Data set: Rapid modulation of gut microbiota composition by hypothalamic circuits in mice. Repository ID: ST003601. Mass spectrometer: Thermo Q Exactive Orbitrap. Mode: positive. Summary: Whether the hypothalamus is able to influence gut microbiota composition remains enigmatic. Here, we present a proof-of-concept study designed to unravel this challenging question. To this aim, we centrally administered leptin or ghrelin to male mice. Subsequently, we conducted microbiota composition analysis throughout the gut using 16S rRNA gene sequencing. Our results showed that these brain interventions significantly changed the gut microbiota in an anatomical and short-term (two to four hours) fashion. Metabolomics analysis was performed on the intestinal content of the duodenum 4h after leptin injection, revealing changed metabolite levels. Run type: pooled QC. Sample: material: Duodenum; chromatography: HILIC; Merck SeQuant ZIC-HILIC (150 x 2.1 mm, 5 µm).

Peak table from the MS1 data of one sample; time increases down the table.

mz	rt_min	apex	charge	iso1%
194.117	13.70	3.4e5	-	-
200.164	13.70	3.4e5	-	-
344.227	13.70	3.4e5	-	-
215.139	13.70	3.4e5	-	-
112.076	13.70	3.2e5	-	-
100.087	13.70	3.1e5	-	-
170.117	13.70	3.1e5	-	-
145.134	13.70	3.0e5	-	-
388.254	13.70	3.0e5	-	-
121.063	13.70	2.9e5	-	-
171.113	13.70	2.9e5	-	-
188.128	13.70	2.7e5	-	-
152.107	13.70	2.7e5	-	-
109.076	13.70	2.5e5	-	-
85.076	13.70	2.5e5	-	-
151.087	13.70	2.4e5	-	-
110.058	13.70	2.4e5	-	-
608.088	13.70	2.1e5	-	-
149.071	13.70	2.1e5	-	-
175.107	13.70	1.9e5	-	-
228.195	13.70	1.6e5	-	-
204.123	13.70	1.5e5	-	-
90.091	13.76	1.3e6	-	-
114.070	13.76	9.7e5	1	7
114.070	13.76	6.4e5	1	11
142.086	13.76	6.0e5	-	-
136.048	13.76	4.9e5	-	-
156.102	13.76	4.7e5	-	-
229.154	13.76	3.5e5	-	-
84.044	13.76	3.2e5	-	-
111.092	13.76	3.0e5	-	-
68.050	13.76	5.5e4	-	-
141.113	13.81	9.1e5	-	-
261.119	13.81	6.3e5	-	-
108.068	13.81	5.3e5	-	-
456.318	13.81	3.0e5	-	-
372.224	13.81	3.0e5	-	-
66.034	13.81	2.7e5	-	-
160.097	13.81	2.6e5	-	-
166.081	13.81	2.4e5	-	-
121.076	13.81	1.9e5	-	-
542.068	13.81	1.6e5	-	-
348.070	13.81	1.3e5	-	-
430.302	13.81	1.3e5	-	-
324.058	13.81	1.1e5	-	-
142.948	13.81	1.1e5	-	-
634.540	13.81	1.1e5	-	-
150.052	13.81	9.8e4	-	-
184.133	13.81	8.1e4	-	-
222.112	13.81	7.8e4	-	-
419.241	13.81	7.7e4	-	-
149.074	13.81	7.6e4	-	-
190.144	13.81	7.2e4	-	-
207.121	13.81	6.8e4	-	-
437.250	13.86	6.7e5	-	-
67.042	13.86	5.9e5	-	-
374.182	13.86	2.6e5	-	-
142.026	13.86	1.6e5	-	-
138.055	13.86	7.2e4	-	-
193.082	13.97	8.9e5	-	-
234.108	13.97	6.6e5	-	-
294.129	13.97	6.9e4	-	-
74.060	14.02	1.6e6	-	-
303.145	14.02	5.2e5	-	-
245.186	14.02	4.1e5	-	-
121.065	14.02	2.4e5	-	-
560.319	14.02	1.1e5	-	-
411.235	14.02	7.0e4	-	-
123.941	14.02	4.3e4	-	-
123.100	14.02	4.1e4	-	-
425.250	14.08	3.7e5	-	-
340.197	14.08	3.4e5	-	-
470.308	14.08	1.0e5	-	-
360.166	14.08	8.7e4	-	-
186.981	14.08	6.0e4	-	-
300.201	14.08	5.1e4	-	-
199.975	14.08	5.1e4	-	-
782.567	14.08	4.4e4	-	-
128.045	14.08	4.3e4	-	-
391.237	14.13	1.5e5	-	-
462.273	14.13	5.7e4	-	-
460.313	14.19	5.3e5	1	26
220.093	14.19	4.6e5	-	-
456.292	14.19	3.7e5	-	-
379.146	14.19	2.1e5	-	-
228.650	14.19	1.6e5	-	-
362.758	14.19	1.1e5	-	-
614.842	14.19	9.8e4	-	-
405.228	14.19	7.4e4	-	-
404.192	14.19	5.9e4	-	-
138.055	14.19	5.3e4	-	-
226.012	14.19	4.4e4	-	-
128.143	14.19	3.8e4	-	-
85.040	14.19	3.6e4	-	-
83.058	14.24	3.5e5	-	-
614.387	14.24	2.3e5	-	-
363.206	14.24	2.1e5	-	-
441.245	14.24	1.4e5	-	-
417.245	14.24	1.1e5	-	-
486.303	14.24	9.8e4	-	-
209.946	14.24	7.7e4	-	-
378.161	14.24	7.4e4	-	-
174.087	14.24	5.8e4	-	-
148.993	14.24	5.8e4	-	-
532.269	14.24	5.6e4	-	-
137.040	14.24	5.4e4	-	-
174.128	14.24	4.5e4	-	-
172.152	14.24	3.8e4	-	-
301.187	14.29	4.2e5	-	-
545.304	14.29	1.8e5	-	-
632.340	14.29	7.9e4	-	-
96.057	14.29	6.0e4	-	-
196.097	14.29	4.6e4	-	-
271.074	14.29	4.5e4	-	-
154.990	14.29	3.6e4	-	-
90.091	14.35	1.2e6	-	-
359.265	14.35	6.6e5	1	18
342.156	14.35	6.4e5	-	-
370.208	14.35	2.2e5	-	-
107.967	14.35	2.1e5	-	-
181.988	14.35	1.6e5	-	-
90.977	14.35	1.0e5	-	-
684.254	14.35	1.0e5	-	-
158.964	14.35	5.9e4	-	-
92.037	14.35	5.8e4	-	-
467.260	14.35	5.5e4	-	-
133.098	14.35	5.4e4	-	-
567.361	14.35	5.4e4	-	-
223.988	14.35	5.0e4	-	-
108.057	14.35	4.8e4	-	-
126.128	14.35	4.7e4	-	-
306.279	14.35	3.7e4	-	-
269.161	14.40	1.1e6	-	-
340.198	14.40	8.8e5	-	-
373.255	14.40	3.7e5	-	-
533.329	14.40	2.1e5	-	-
536.254	14.40	1.9e5	2	64
274.212	14.40	9.4e4	-	-
95.063	14.40	4.2e4	-	-
83.041	14.45	1.5e5	-	-
607.229	14.51	1.9e5	-	-
326.182	14.51	1.4e5	-	-
193.132	14.51	6.0e4	-	-
84.057	14.56	5.9e5	-	-
384.772	14.56	4.2e5	2	45
83.080	14.56	2.2e5	-	-
184.053	14.56	1.7e5	-	-
441.175	14.56	9.4e4	-	-
152.065	14.56	7.7e4	-	-
786.598	14.56	7.1e4	-	-
167.093	14.56	5.4e4	-	-
389.121	14.62	1.1e6	-	-
185.071	14.62	1.1e6	-	-
222.029	14.62	8.1e5	-	-
125.000	14.62	7.5e5	-	-
297.132	14.62	4.1e5	-	-
166.026	14.62	3.1e5	-	-
572.187	14.62	3.0e5	-	-
469.663	14.62	2.2e5	-	-
394.098	14.62	1.3e5	-	-
480.654	14.62	1.1e5	-	-
140.011	14.62	1.1e5	-	-
770.846	14.62	9.4e4	-	-
297.588	14.62	8.3e4	-	-
405.093	14.62	7.9e4	-	-
427.105	14.62	7.9e4	-	-
378.130	14.62	6.4e4	-	-
325.024	14.62	5.2e4	-	-
97.063	14.62	4.9e4	-	-
184.080	14.67	9.2e5	-	-
286.597	14.67	7.4e4	-	-
80.973	14.67	6.5e4	-	-
278.160	14.72	2.0e5	-	-
474.266	14.72	2.0e5	-	-
302.565	14.72	1.3e5	-	-
442.277	14.72	6.6e4	-	-
122.084	14.77	9.0e5	-	-
79.990	14.77	7.3e5	-	-
428.286	14.77	6.7e5	-	-
214.647	14.77	3.7e5	-	-
81.042	14.77	1.3e5	-	-
415.175	14.77	1.1e5	-	-
390.124	14.77	1.0e5	-	-
759.571	14.77	5.4e4	-	-
132.106	14.77	4.8e4	-	-
269.161	14.83	1.1e6	1	11
62.060	14.83	5.6e5	-	-
154.134	14.83	1.5e5	-	-
408.213	14.83	9.5e4	-	-
352.198	14.83	7.3e4	-	-
458.297	14.83	7.0e4	-	-
114.073	14.83	4.4e4	-	-
440.219	14.88	1.8e5	-	-
121.065	14.88	1.5e5	-	-
385.255	14.88	1.5e5	-	-
373.255	14.88	9.8e4	-	-
505.253	14.88	6.6e4	-	-
454.302	14.88	6.3e4	-	-
283.998	14.88	6.3e4	-	-
132.107	14.88	5.6e4	-	-
133.099	14.88	5.5e4	-	-
274.042	14.88	5.4e4	-	-
222.112	14.88	3.9e4	-	-
304.032	14.88	3.7e4	-	-
331.234	14.93	7.2e5	1	15
356.192	14.93	4.3e5	-	-
300.682	14.93	2.8e5	-	-
136.062	14.93	2.7e5	-	-
227.125	14.93	1.4e5	-	-
423.235	14.93	7.7e4	-	-
453.246	14.93	7.4e4	-	-
376.295	14.93	7.0e4	-	-
291.032	14.93	5.6e4	-	-
122.071	14.93	5.5e4	-	-
228.037	14.93	3.9e4	-	-
109.072	14.93	3.7e4	-	-
374.239	14.99	5.1e5	-	-
395.228	14.99	4.2e5	-	-
365.218	14.99	2.9e5	-	-
359.240	14.99	2.4e5	-	-
634.322	14.99	2.3e5	1	32
466.265	14.99	1.3e5	-	-
81.042	14.99	1.3e5	-	-
304.679	14.99	6.0e4	-	-
460.233	14.99	5.0e4	-	-
169.061	15.04	1.7e5	-	-
457.240	15.04	1.6e5	-	-
317.665	15.04	9.7e4	-	-
487.087	15.04	6.4e4	-	-
225.123	15.04	5.7e4	-	-
81.064	15.04	5.5e4	-	-
402.271	15.04	5.4e4	-	-
257.160	15.04	5.4e4	-	-
157.061	15.09	4.4e5	-	-
304.022	15.09	3.0e5	-	-
262.050	15.09	2.9e5	-	-
142.939	15.09	1.7e5	-	-
345.224	15.09	1.3e5	-	-
137.983	15.09	1.1e5	-	-
326.004	15.09	8.3e4	-	-
412.113	15.09	7.3e4	-	-
271.074	15.09	6.3e4	-	-
257.932	15.09	6.0e4	-	-
234.947	15.09	5.0e4	-	-
373.244	15.09	4.2e4	-	-
219.134	15.09	4.1e4	-	-
384.772	15.15	4.9e5	2	47
197.103	15.15	3.7e5	-	-
322.212	15.15	1.7e5	-	-
164.920	15.15	4.9e4	-	-
472.288	15.15	4.5e4	-	-
294.181	15.20	1.3e6	1	14
74.060	15.20	9.7e5	1	4
141.113	15.20	8.7e5	1	7
227.114	15.20	5.4e5	-	-
317.218	15.20	3.8e5	-	-
361.244	15.20	3.2e5	-	-
345.249	15.20	3.0e5	-	-
389.250	15.20	2.9e5	-	-
357.249	15.20	1.3e5	-	-
432.280	15.20	1.1e5	-	-
389.235	15.20	9.6e4	2	51
183.965	15.20	8.6e4	-	-
173.128	15.20	6.3e4	-	-
271.140	15.20	5.2e4	-	-
556.803	15.20	4.8e4	-	-
158.912	15.20	4.6e4	-	-
427.229	15.20	4.0e4	-	-
104.107	15.25	6.7e5	1	6
361.198	15.25	5.0e5	1	19
600.371	15.25	1.6e5	-	-
533.328	15.25	6.6e4	-	-
529.334	15.25	3.7e4	-	-
358.154	15.25	3.6e4	-	-
397.219	15.31	1.1e5	-	-
560.339	15.31	5.1e4	-	-
291.032	15.31	5.0e4	-	-
402.246	15.31	4.4e4	-	-
326.182	15.36	3.8e5	1	15
188.139	15.36	1.2e5	-	-
240.170	15.41	1.0e6	1	12
114.100	15.41	5.3e4	-	-
189.134	15.47	2.4e5	-	-
416.261	15.47	2.3e5	-	-
359.240	15.47	2.2e5	-	-
375.235	15.47	1.5e5	-	-
432.227	15.47	5.9e4	-	-
361.244	15.52	4.0e5	-	-
203.139	15.52	3.9e5	-	-
389.250	15.52	1.9e5	-	-
147.044	15.52	1.5e5	-	-
505.280	15.52	1.5e5	-	-
146.605	15.52	1.4e5	-	-
70.065	15.52	1.3e5	-	-
413.214	15.52	8.1e4	-	-
146.165	15.52	7.5e4	-	-
323.182	15.52	7.0e4	-	-
375.223	15.52	3.7e4	-	-
317.218	15.58	7.2e5	1	14
347.229	15.58	2.9e5	-	-
356.192	15.58	1.7e5	-	-
401.160	15.58	1.2e5	-	-
282.179	15.58	7.3e4	-	-
62.060	15.63	4.1e5	-	-
61.040	15.63	3.0e5	-	-
190.097	15.63	2.7e5	-	-
83.081	15.63	1.5e5	-	-
478.743	15.63	1.5e5	2	50
442.277	15.63	1.3e5	-	-
333.192	15.63	1.1e5	-	-
723.856	15.63	4.7e4	2	91
444.282	15.68	5.9e4	-	-
458.272	15.68	4.4e4	-	-
383.203	15.74	2.9e5	-	-
107.967	15.74	2.2e5	-	-
384.772	15.74	1.3e5	-	-
775.393	15.74	5.0e4	-	-
531.313	15.74	4.5e4	-	-
381.213	15.79	9.4e4	-	-
584.340	15.79	7.7e4	-	-
515.318	15.79	4.6e4	-	-
110.008	15.79	4.4e4	-	-
459.292	15.79	4.0e4	-	-
80.948	15.79	3.7e4	-	-
464.253	15.84	2.3e5	-	-
374.239	15.84	1.7e5	-	-
416.261	15.84	1.1e5	-	-
783.435	15.84	1.0e5	-	-
653.350	15.84	9.6e4	-	-
277.127	15.84	9.2e4	-	-
209.946	15.84	7.1e4	-	-
440.224	15.84	6.3e4	-	-
94.045	15.84	5.4e4	-	-
445.276	15.84	4.6e4	-	-
213.983	15.84	4.5e4	-	-
158.964	15.84	4.3e4	-	-
128.143	15.84	4.2e4	-	-
144.982	15.90	1.4e6	-	-
90.091	15.90	1.3e6	-	-
151.035	15.90	1.0e6	1	4
132.077	15.90	8.0e5	-	-
347.229	15.90	5.8e5	1	15
388.255	15.90	4.2e5	-	-
165.051	15.90	2.8e5	1	11
102.091	15.90	2.8e5	-	-
361.244	15.90	2.4e5	-	-
342.177	15.90	2.2e5	-	-
414.271	15.90	1.7e5	1	29
192.062	15.90	1.3e5	-	-
152.036	15.90	1.3e5	-	-
371.240	15.90	1.1e5	-	-
90.977	15.90	1.0e5	-	-
110.060	15.90	9.5e4	-	-
148.993	15.90	9.1e4	-	-
223.988	15.90	8.8e4	-	-
199.975	15.90	6.9e4	-	-
168.025	15.90	5.4e4	-	-
142.948	15.90	5.3e4	-	-
172.956	15.90	4.3e4	-	-
209.138	15.90	3.9e4	-	-
88.076	15.95	1.1e6	-	-
271.152	15.95	8.4e5	2	27
418.265	15.95	3.9e5	1	19
541.298	15.95	3.9e5	1	29
435.234	15.95	8.8e4	-	-
529.309	15.95	4.6e4	-	-
280.673	16.01	1.5e5	-	-
546.324	16.01	8.1e4	-	-
192.074	16.01	7.6e4	-	-
377.196	16.01	7.4e4	-	-
151.061	16.06	1.0e6	-	-
74.060	16.06	8.9e5	-	-
123.055	16.06	8.6e5	-	-
150.058	16.06	7.6e5	-	-
345.224	16.06	2.7e5	-	-
331.208	16.06	1.5e5	-	-
312.166	16.06	9.0e4	-	-
443.224	16.06	7.9e4	-	-
404.250	16.06	6.5e4	-	-
83.058	16.11	4.5e5	-	-
375.234	16.11	2.4e5	-	-
294.217	16.11	2.2e5	-	-
324.166	16.11	2.0e5	-	-
83.040	16.11	1.8e5	-	-
205.119	16.11	1.4e5	-	-
224.051	16.11	8.7e4	-	-
329.218	16.11	5.4e4	-	-
216.014	16.11	4.8e4	-	-
352.295	16.11	4.7e4	-	-
249.145	16.11	4.4e4	-	-
246.033	16.11	4.2e4	-	-
178.059	16.17	1.5e6	-	-
118.079	16.17	1.2e6	-	-
157.074	16.17	6.5e5	1	10
164.085	16.17	6.1e5	-	-
187.070	16.17	3.4e5	-	-
311.146	16.17	3.4e5	-	-
320.157	16.17	1.8e5	-	-
164.091	16.17	1.8e5	-	-
93.045	16.17	1.4e5	-	-
